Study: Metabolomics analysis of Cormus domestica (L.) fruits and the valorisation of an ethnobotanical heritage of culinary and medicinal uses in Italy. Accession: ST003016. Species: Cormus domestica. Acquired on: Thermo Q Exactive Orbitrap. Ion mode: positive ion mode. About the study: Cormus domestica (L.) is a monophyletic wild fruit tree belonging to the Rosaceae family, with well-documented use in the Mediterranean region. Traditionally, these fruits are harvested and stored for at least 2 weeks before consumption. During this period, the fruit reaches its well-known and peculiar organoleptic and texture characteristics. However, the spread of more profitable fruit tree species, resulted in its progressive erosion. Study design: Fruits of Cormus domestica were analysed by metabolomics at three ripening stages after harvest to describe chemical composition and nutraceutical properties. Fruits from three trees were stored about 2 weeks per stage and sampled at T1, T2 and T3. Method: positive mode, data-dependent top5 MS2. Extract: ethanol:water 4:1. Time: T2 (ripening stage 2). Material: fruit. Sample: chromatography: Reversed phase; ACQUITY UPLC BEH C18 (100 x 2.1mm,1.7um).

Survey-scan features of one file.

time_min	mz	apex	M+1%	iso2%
4.08	329.0743	1.3e6	-	-
4.08	547.1445	1.2e6	-	-
4.08	729.1635	1.1e6	-	-
4.08	497.1073	8.3e5	-	-
4.08	381.1519	8.1e5	-	-
4.09	281.1359	3.5e6	-	-
4.09	343.1362	2.9e6	-	-
4.09	141.0908	2.0e6	-	-
4.09	304.2118	1.0e6	-	-
4.10	229.1407	1.8e6	-	-
4.10	237.1095	1.3e6	-	-
4.10	241.1433	7.3e5	-	-
4.12	324.1052	2.4e6	-	-
4.12	302.1232	1.9e6	-	-
4.12	183.0987	1.9e6	-	-
4.12	117.0909	1.8e6	-	-
4.12	336.2378	9.9e5	-	-
4.13	115.0389	3.6e6	-	-
4.13	501.1576	3.0e6	-	-
4.13	329.1569	2.6e6	15	-
4.13	291.1801	1.7e6	-	-
4.13	327.1412	1.7e6	-	-
4.13	317.1570	1.5e6	-	-
4.13	81.0698	8.6e5	-	-
4.13	155.0695	8.0e5	-	-
4.14	173.0287	4.3e6	-	-
4.14	381.1154	4.3e6	-	-
4.14	391.1572	4.2e6	-	-
4.14	125.0388	3.6e6	-	-
4.14	376.1600	2.2e6	-	-
4.14	309.1307	1.9e6	-	-
4.14	167.0703	1.7e6	-	-
4.14	386.2018	1.4e6	-	-
4.14	171.0986	1.4e6	-	-
4.14	285.1308	1.1e6	-	-
4.16	265.1045	3.0e6	-	-
4.16	341.1570	2.0e6	-	-
4.16	312.1651	1.8e6	-	-
4.16	288.1804	1.5e6	-	-
4.16	260.1491	1.3e6	-	-
4.16	199.1300	6.8e5	-	-
4.17	307.0787	6.4e6	14	-
4.17	317.1206	4.2e6	-	-
4.17	214.1435	3.5e6	-	-
4.17	209.1145	2.9e6	-	-
4.17	162.9914	1.2e6	-	-
4.17	359.1673	1.1e6	-	-
4.17	393.2469	1.0e6	-	-
4.17	213.1110	7.6e5	-	-
4.18	123.0803	3.7e6	-	-
4.18	307.0924	3.3e6	13	-
4.18	186.1124	2.4e6	-	-
4.18	295.1151	2.0e6	-	-
4.18	329.0742	1.4e6	-	-
4.18	133.1010	1.0e6	-	-
4.18	130.9651	7.0e5	-	-
4.20	290.1961	4.3e6	-	-
4.20	395.0946	2.8e6	-	-
4.20	385.2807	2.2e6	-	-
4.20	262.1648	2.1e6	-	-
4.20	353.0178	1.5e6	-	-
4.20	390.1392	1.2e6	-	-
4.20	367.1960	1.0e6	-	-
4.20	290.1598	6.9e5	-	-
4.21	216.1593	6.7e6	-	-
4.21	188.1280	4.9e6	-	-
4.21	109.1011	4.3e6	9	-
4.21	125.0960	4.0e6	-	-
4.21	269.0654	3.1e6	-	-
4.21	289.0318	2.8e6	-	-
4.21	271.1150	2.2e6	-	-
4.21	181.0494	2.1e6	-	-
4.21	339.2753	2.0e6	-	-
4.21	267.0498	1.8e6	-	-
4.21	127.1116	1.7e6	-	-
4.21	135.0439	1.6e6	-	-
4.21	284.0764	1.5e6	-	-
4.21	213.0729	1.1e6	-	-
4.21	145.1221	9.7e5	-	-
4.21	304.1753	8.5e5	-	-
4.21	155.0701	8.2e5	-	-
4.21	209.0572	6.9e5	-	-
4.22	177.0544	1.5e6	-	-
4.22	183.0624	1.1e6	-	-
4.22	281.0994	1.0e6	-	-
4.24	293.0994	3.3e6	-	-
4.24	273.1307	2.7e6	-	-
4.24	387.1623	1.8e6	-	-
4.24	234.1698	1.7e6	-	-
4.24	167.0703	1.2e6	-	-
4.24	288.1440	1.2e6	-	-
4.24	271.1514	8.9e5	-	-
4.25	134.9963	4.6e6	-	-
4.25	397.1467	3.5e6	-	-
4.25	297.1308	2.0e6	-	-
4.25	213.1121	1.7e6	-	-
4.27	169.1222	6.3e6	10	-
4.27	205.1433	2.9e6	-	-
4.27	151.1116	2.6e6	-	-
4.27	291.0861	2.0e6	-	-
